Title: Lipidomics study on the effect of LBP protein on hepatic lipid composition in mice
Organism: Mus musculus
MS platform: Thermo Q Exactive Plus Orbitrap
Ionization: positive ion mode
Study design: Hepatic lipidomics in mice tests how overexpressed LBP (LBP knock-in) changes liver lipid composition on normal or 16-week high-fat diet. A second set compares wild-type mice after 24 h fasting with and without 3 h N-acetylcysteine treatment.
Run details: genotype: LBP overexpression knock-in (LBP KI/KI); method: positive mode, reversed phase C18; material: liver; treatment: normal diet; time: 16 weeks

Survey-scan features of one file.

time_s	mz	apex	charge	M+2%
59	348.9313	9.4e5	-	-
59	204.1239	8.5e5	-	-
59	522.2888	6.0e5	-	-
59	278.0660	5.8e5	-	-
59	329.0268	4.1e5	-	-
59	205.0976	3.5e5	-	-
59	739.2112	3.5e5	-	-
59	372.1003	3.3e5	-	-
59	303.1789	3.2e5	-	-
59	232.1176	3.2e5	-	-
59	511.9030	3.1e5	-	-
59	723.2368	3.0e5	-	-
59	325.2496	3.0e5	-	-
59	382.1920	2.9e5	-	-
59	305.1373	2.8e5	-	-
59	270.0652	2.8e5	-	-
59	409.1855	2.6e5	-	-
59	592.1876	2.5e5	-	-
59	247.2024	2.4e5	-	-
59	350.9285	2.3e5	-	-
59	631.3652	2.2e5	-	-
59	246.1822	2.1e5	-	-
59	239.1500	2.1e5	-	-
59	291.1218	1.9e5	-	-
59	371.1144	1.9e5	-	-
59	453.2115	1.8e5	-	-
59	204.1545	1.7e5	-	-
59	209.1393	1.7e5	-	-
59	230.1761	1.7e5	-	-
59	203.1398	1.4e5	-	-
59	316.1767	1.4e5	-	-
59	232.1554	1.3e5	-	-
59	399.3270	1.3e5	-	-
60	517.3326	1.7e6	1	-
60	201.9346	1.6e6	-	-
60	364.9058	7.6e5	-	-
60	312.1695	5.8e5	-	-
60	317.0944	5.7e5	-	-
60	246.1710	4.9e5	-	-
60	281.1968	3.9e5	-	-
60	236.0806	3.7e5	-	-
60	237.1706	3.5e5	-	-
60	381.2158	3.4e5	-	-
60	261.1110	3.4e5	-	-
60	223.1550	3.3e5	-	-
60	267.1812	3.3e5	-	-
60	550.3431	3.1e5	-	-
60	381.0808	2.8e5	-	-
60	389.1236	2.4e5	-	-
60	227.1763	2.2e5	-	-
60	247.0953	2.1e5	-	-
60	212.9795	2.0e5	-	-
60	316.2130	2.0e5	-	-
60	240.1028	1.3e5	-	-
62	500.3067	1.6e6	1	-
62	212.9585	1.4e6	-	-
62	482.2963	1.1e6	1	-
62	538.2620	5.9e5	1	-
62	345.0012	5.5e5	-	-
62	295.2129	5.1e5	-	-
62	241.9990	4.1e5	-	-
62	251.1864	3.6e5	-	-
62	356.2658	3.1e5	-	-
62	377.1951	2.8e5	-	-
62	402.1801	2.7e5	-	-
62	306.0088	2.6e5	-	-
62	210.0899	2.6e5	-	-
62	226.0251	2.5e5	-	-
62	203.9326	2.2e5	-	-
62	228.9535	2.1e5	-	-
62	459.0382	2.1e5	-	-
62	312.2392	2.0e5	-	-
62	317.1946	1.7e5	-	-
62	362.2186	1.6e5	-	-
63	203.1512	1.9e6	-	-
63	333.1684	4.5e5	-	-
63	218.2124	4.1e5	-	-
63	347.1843	3.4e5	-	-
63	309.2281	3.3e5	-	-
63	289.1423	2.7e5	-	-
63	370.2814	2.7e5	-	-
63	326.2547	2.3e5	-	-
63	208.0146	2.0e5	-	-
63	523.2909	1.9e5	-	-
63	660.2021	1.6e5	-	-
63	262.2385	1.4e5	-	-
63	321.2912	1.1e5	-	-
63	432.8933	9.4e4	-	-
64	226.1812	2.8e5	-	-
64	337.9098	2.5e5	-	-
64	384.2973	2.1e5	-	-
64	353.8838	2.1e5	-	-
64	437.2795	2.0e5	-	-
64	504.3918	1.5e5	-	-
64	368.2324	1.5e5	-	-
64	269.9224	1.4e5	-	-
64	214.1811	1.1e5	-	-
64	368.2209	8.7e4	-	-
66	267.1239	2.8e5	-	-
66	282.1479	2.6e5	-	-
66	409.1641	2.3e5	-	-
66	542.2177	2.3e5	-	-
66	244.1918	1.7e5	-	-
66	258.9006	1.7e5	-	-
66	419.2687	1.3e5	-	-
66	265.2018	1.2e5	-	-
66	235.1705	1.2e5	-	-
66	421.8718	1.2e5	-	-
66	505.8335	1.1e5	-	-
66	437.8457	1.0e5	-	-
66	366.2054	1.0e5	-	-
66	342.8620	9.5e4	-	-
66	250.1795	8.9e4	-	-
66	211.1702	8.8e4	-	-
67	228.1969	4.7e5	-	-
67	246.2439	4.4e5	-	-
67	266.1529	4.4e5	-	-
67	241.1073	2.9e5	-	-
67	405.2268	1.8e5	-	-
67	391.2108	1.6e5	-	-
67	237.0841	1.5e5	-	-
67	285.2435	1.1e5	-	-
67	242.9266	1.1e5	-	-
67	351.2147	9.5e4	-	-
67	230.2126	9.4e4	-	-
67	442.3393	8.9e4	-	-
68	393.2876	2.1e6	1	4
68	376.2609	1.6e6	1	-
68	326.2106	3.6e5	-	-
68	474.2875	2.7e5	-	-
68	436.3189	2.1e5	-	-
68	361.2002	2.1e5	-	-
68	340.2711	1.7e5	-	-
68	431.2195	1.5e5	-	-
68	303.1581	1.2e5	-	-
68	381.3144	1.1e5	-	-
68	264.8457	1.1e5	-	-
70	290.8483	2.1e5	-	-
70	330.1590	1.6e5	-	-
70	279.2178	1.2e5	-	-
70	302.9268	1.1e5	-	-
70	510.7858	1.1e5	-	-
70	318.9007	9.3e4	-	-
70	292.8465	8.8e4	-	-
70	494.8120	8.8e4	-	-
71	350.2104	4.1e5	-	-
71	274.8743	3.7e5	-	-
71	896.7220	2.6e5	-	-
71	348.1949	1.5e5	-	-
71	893.7026	1.5e5	1	-
71	442.7981	1.2e5	-	-
71	310.2385	9.0e4	-	-
71	385.2974	8.9e4	-	-
72	463.3662	1.2e6	1	-
72	845.7031	4.4e5	1	-
72	479.3615	4.1e5	1	-
72	414.2171	3.8e5	-	-
72	352.2261	3.0e5	-	-
72	871.7181	2.7e5	1	-
72	488.3028	2.2e5	-	-
72	421.3191	2.0e5	-	-
72	375.2161	1.8e5	-	-
72	921.7342	1.4e5	-	-
72	902.7694	1.4e5	-	-
72	900.7491	1.3e5	-	-
72	245.9552	1.3e5	-	-
72	354.2865	1.2e5	-	-
72	789.4710	1.1e5	-	-
72	276.8726	1.1e5	-	-
72	449.3508	1.1e5	-	-
72	358.8360	1.1e5	-	-
72	398.3133	1.0e5	-	-
74	362.3278	1.4e6	1	-
74	356.2572	5.0e5	1	-
74	502.3189	4.4e5	1	-
74	426.3229	4.2e5	2	-
74	516.3346	3.2e5	-	-
74	570.2488	3.2e5	-	-
74	400.2840	3.0e5	-	-
74	518.3140	2.6e5	-	-
74	373.2752	2.0e5	-	-
74	281.1395	2.0e5	-	-
74	459.2512	1.7e5	-	-
74	355.2647	1.5e5	-	-
74	406.3545	1.3e5	-	-
74	437.1954	1.3e5	-	-
74	317.1739	1.2e5	-	-
74	336.8448	1.2e5	-	-
74	329.3257	1.1e5	-	-
74	427.3267	1.1e5	-	-
74	444.3108	9.8e4	-	-
74	384.3108	9.7e4	-	-
74	331.1893	9.5e4	-	-
75	340.2840	1.8e5	-	-
75	261.9292	1.1e5	-	-
76	354.2415	1.8e5	-	-
78	230.2489	1.3e6	1	-
78	316.2860	1.2e5	-	-
79	290.2702	3.1e5	1	-
79	320.8710	1.5e5	-	-
80	288.2909	1.2e6	1	-
80	212.8433	9.8e4	-	-
80	254.2490	9.5e4	-	-
80	229.9814	8.6e4	-	-
82	272.2596	2.5e5	-	-
82	294.2440	1.8e5	-	-
82	332.1995	1.5e5	-	-
82	286.3116	8.6e4	-	-
83	621.3070	1.4e6	1	-
83	361.2752	1.3e6	1	5
83	659.2630	3.8e5	1	15
83	681.2450	1.7e5	1	-
83	244.2647	1.7e5	-	-
83	697.2191	1.2e5	-	-
85	580.2827	7.9e5	1	10
85	603.2965	5.3e5	-	-
85	638.3338	4.3e5	1	-
85	643.2892	3.0e5	1	-
85	608.2421	1.1e5	-	-
86	570.2852	1.2e6	1	-
87	546.2852	1.1e6	1	-
87	556.2826	8.4e5	1	10
87	500.2796	2.8e5	1	-
87	337.2750	2.7e5	-	-
87	290.2854	2.4e5	1	-
87	597.3066	1.5e5	-	-
87	584.2415	9.5e4	-	-
87	564.3088	9.1e4	-	-
89	336.2312	5.2e5	1	-
89	346.3329	2.8e5	1	-
89	317.2123	9.9e4	-	-
90	897.7343	6.6e5	1	-
90	873.7354	6.0e5	1	25
90	845.7039	5.1e5	1	27
90	895.7189	5.1e5	-	-
90	901.7661	2.6e5	-	-
90	824.7736	1.6e5	-	-
90	869.7030	1.6e5	-	-
90	853.8083	1.5e5	-	-
90	923.7479	1.4e5	1	-
90	388.2539	1.3e5	-	-
90	919.7194	1.0e5	-	-
90	568.2697	9.0e4	-	-
90	922.7389	9.0e4	-	-
91	518.3268	1.5e6	1	7
91	674.2860	1.5e5	-	-
91	592.2679	9.8e4	-	-
91	687.2052	9.6e4	-	-
93	334.2155	9.8e5	1	6
93	296.2595	9.4e5	1	-
93	302.3066	8.5e5	1	-
93	506.2666	6.9e5	1	-
93	318.2416	3.4e5	1	-
93	509.2897	2.7e5	1	-
93	341.3177	2.5e5	-	-
93	363.2910	2.1e5	-	-
93	540.3083	2.0e5	-	-
93	576.4127	1.7e5	-	-
93	308.0923	1.6e5	-	-
93	522.2855	1.5e5	-	-
93	553.3159	1.1e5	-	-
93	492.3113	9.9e4	-	-
94	468.3106	1.6e6	1	-
94	279.1602	6.1e5	1	-
94	488.3605	4.3e5	1	-
94	532.3866	3.1e5	1	-
94	490.2925	2.7e5	-	-
94	317.1161	2.7e5	-	-
94	278.2490	2.4e5	-	-
94	465.2634	2.0e5	-	-
94	623.3198	2.0e5	-	-
94	301.1420	1.8e5	-	-
94	476.2794	1.6e5	-	-
94	652.2950	1.5e5	-	-
94	658.3128	1.3e5	-	-
94	372.3121	1.2e5	-	-
95	398.3278	1.9e5	-	-
95	516.3922	1.7e5	-	-
95	261.2224	1.4e5	-	-
95	223.1339	9.6e4	-	-
95	537.1686	9.2e4	-	-
95	548.2990	9.1e4	-	-
95	351.2545	8.6e4	-	-
97	444.3337	4.4e5	1	-
97	570.2595	1.9e5	-	-
97	586.2333	1.5e5	-	-
97	272.1504	1.2e5	-	-
97	209.1182	1.0e5	-	-
97	1125.6324	1.0e5	-	-
98	400.3072	3.8e5	1	-
98	385.2748	2.5e5	-	-
98	421.2364	2.1e5	-	-
98	472.3651	2.0e5	1	-
98	634.3123	1.5e5	-	-
98	405.2629	1.4e5	-	-
98	428.3388	1.3e5	-	-
98	383.2806	1.3e5	-	-
98	243.1602	1.1e5	-	-
98	205.0869	1.0e5	-	-
98	252.2050	9.1e4	-	-
99	516.3086	1.7e6	1	-
99	548.2769	7.7e5	1	-
99	316.3221	7.4e5	1	-
99	448.3438	6.2e5	1	-
99	564.2512	4.2e5	1	-
99	554.2903	2.1e5	-	-
99	1109.6585	1.9e5	1	-
99	650.2858	1.4e5	-	-
99	545.3705	1.2e5	-	-
99	287.2421	1.0e5	-	-
99	249.2224	1.0e5	-	-
99	263.2017	9.9e4	-	-
99	329.2699	9.7e4	-	-
99	255.1238	8.8e4	-	-
100	555.2950	9.2e5	-	-
100	573.3057	7.3e5	1	-
100	1061.6598	3.0e5	1	-
100	540.2516	2.8e5	-	-
100	1085.6591	2.6e5	1	-
100	1101.6333	1.7e5	-	-
100	628.2951	1.6e5	-	-
100	1077.6328	1.4e5	-	-
100	304.8970	1.3e5	-	-
100	315.2542	1.1e5	-	-
100	1035.6407	1.1e5	-	-
100	201.1130	1.1e5	-	-
100	239.1651	1.0e5	-	-
100	251.1652	1.0e5	-	-
100	570.4601	1.0e5	-	-
100	272.2958	1.0e5	-	-
100	311.1865	9.5e4	-	-
100	269.1758	8.9e4	-	-
100	1045.6302	8.6e4	-	-
102	452.2790	1.5e6	1	-
102	424.3437	5.7e5	1	-
102	604.2956	3.4e5	1	-
102	610.3127	3.1e5	1	-
102	356.2798	2.1e5	-	-
102	626.2857	2.0e5	-	-
102	301.5422	1.8e5	-	-
102	687.2046	1.7e5	-	-
102	579.3907	1.7e5	-	-
102	562.2330	1.4e5	-	-
102	278.2207	1.3e5	-	-
102	229.1082	1.0e5	-	-
102	758.2251	9.6e4	-	-
102	404.3023	9.5e4	-	-
102	253.1445	9.4e4	-	-
102	214.0073	9.1e4	-	-
103	524.2771	9.4e5	1	-
103	339.2909	2.8e5	1	-
103	595.2885	2.1e5	-	-
103	474.2613	1.6e5	-	-
103	358.3694	1.2e5	-	-
103	279.6482	1.2e5	-	-
103	623.4429	1.1e5	-	-
103	442.3548	9.5e4	-	-
103	217.1961	9.4e4	-	-
103	205.1232	9.3e4	-	-
105	599.3220	3.8e5	-	-
105	581.3115	3.0e5	-	-
105	546.2591	2.5e5	-	-
105	556.2992	2.3e5	-	-
105	530.2907	2.3e5	-	-
105	571.3613	1.8e5	-	-
105	672.2830	1.4e5	-	-
105	512.3372	9.2e4	-	-
106	298.2752	7.1e5	1	-
106	520.2827	3.0e5	-	-
106	874.7894	2.0e5	-	-
106	546.4025	1.4e5	-	-
106	297.2072	1.1e5	-	-
106	532.4228	9.6e4	-	-
106	904.8345	8.9e4	-	-
107	482.3265	1.0e6	1	-
107	280.2647	6.9e5	1	-
107	336.2312	6.9e5	1	-
107	320.2573	6.3e5	-	-
107	343.3333	3.4e5	1	-
107	498.2855	3.1e5	-	-
107	500.2770	2.9e5	1	-
107	467.2791	2.0e5	-	-
107	522.2594	1.2e5	-	-
107	245.2275	1.1e5	-	-
107	342.3111	1.0e5	-	-
107	869.7025	9.0e4	-	-
107	879.7451	8.7e4	-	-
109	584.3154	5.4e5	1	-
109	485.2897	2.8e5	-	-
109	600.3259	1.1e5	-	-
109	524.3002	1.1e5	-	-
109	506.2902	9.9e4	-	-
110	366.3381	9.7e4	-	-
110	356.2901	8.6e4	-	-
113	508.3424	6.3e5	1	-
113	530.3245	1.3e5	-	-
114	282.2804	7.1e5	1	-
114	300.2909	6.7e5	1	-
114	505.3137	9.2e4	-	-
114	318.3168	9.1e4	-	-
